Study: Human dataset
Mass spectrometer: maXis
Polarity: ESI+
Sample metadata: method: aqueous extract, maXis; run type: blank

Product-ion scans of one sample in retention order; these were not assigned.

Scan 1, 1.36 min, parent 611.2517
{"mass": [139.055,197.052,282.116,313.076,365.137,409.176,437.231,507.255,521.257,522.271,533.506,595.279,609.357,611.248],
 "abundance": [13,13,14,14,19,12,21,22,18,14,14,16,45,100]}

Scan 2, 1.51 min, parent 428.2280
{"mass": [124.082,133.088,137.025,155.099,166.089,177.110,178.119,216.778,218.103,236.995,243.024,409.286,426.211,428.229],
 "abundance": [13,29,14,12,14,27,15,12,12,16,12,13,19,100]}

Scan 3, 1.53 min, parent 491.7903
{"mass": [133.085,144.076,166.088,177.111,188.102,221.137,290.158,321.117,329.206,400.981,418.998,420.992,490.151,490.289],
 "abundance": [100,67,31,43,25,27,23,25,30,29,29,31,23,24]}

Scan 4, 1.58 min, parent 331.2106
{"mass": [105.076,119.067,124.097,135.116,155.018,163.101,178.948,185.156,194.943,196.958,209.050,229.128,329.193,331.210],
 "abundance": [6,6,6,10,5,5,8,6,11,5,6,5,11,100]}

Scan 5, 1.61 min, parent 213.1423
{"mass": [95.006,100.021,111.038,112.038,113.016,127.033,129.048,130.051,131.028,145.043,179.100,195.131,196.134,213.142],
 "abundance": [52,9,88,7,21,23,100,7,11,35,15,20,7,26]}

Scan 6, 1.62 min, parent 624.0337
{"mass": [393.972,477.990,540.006,558.018,622.031],
 "abundance": [3,5,11,4,100]}

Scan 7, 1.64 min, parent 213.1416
{"mass": [95.005,97.046,100.021,111.038,113.017,127.032,129.047,131.030,145.043,179.097,193.114,195.093,195.129,213.142],
 "abundance": [44,13,12,97,31,24,100,14,35,27,13,11,21,45]}

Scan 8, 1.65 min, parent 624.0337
{"mass": [477.987,540.004,558.014,622.029],
 "abundance": [4,12,4,100]}

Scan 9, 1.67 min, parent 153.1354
{"mass": [94.060,96.080,98.082,107.049,109.073,109.097,110.077,111.091,115.054,123.087,135.055,136.963,151.120,153.135],
 "abundance": [6,15,11,5,7,7,5,12,6,6,9,6,5,100]}

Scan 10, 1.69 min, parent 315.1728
{"mass": [133.097,142.157,149.053,150.067,165.118,193.134,193.180,207.180,227.982,239.218,249.187,277.222,295.195,315.172],
 "abundance": [17,7,9,8,10,8,8,10,11,11,8,11,9,100]}

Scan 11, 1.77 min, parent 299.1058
{"mass": [109.074,176.140,193.164,207.182,209.199,235.211,251.208,252.211,253.215,261.189,267.201,288.201,297.213,299.107],
 "abundance": [14,5,5,5,9,15,100,18,7,9,5,4,18,6]}

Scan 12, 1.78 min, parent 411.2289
{"mass": [147.113,156.170,195.184,196.185,199.130,215.123,244.089,297.164,299.105,321.164,365.236,409.214,409.253,411.231],
 "abundance": [12,12,100,22,19,17,12,9,8,8,9,30,10,40]}
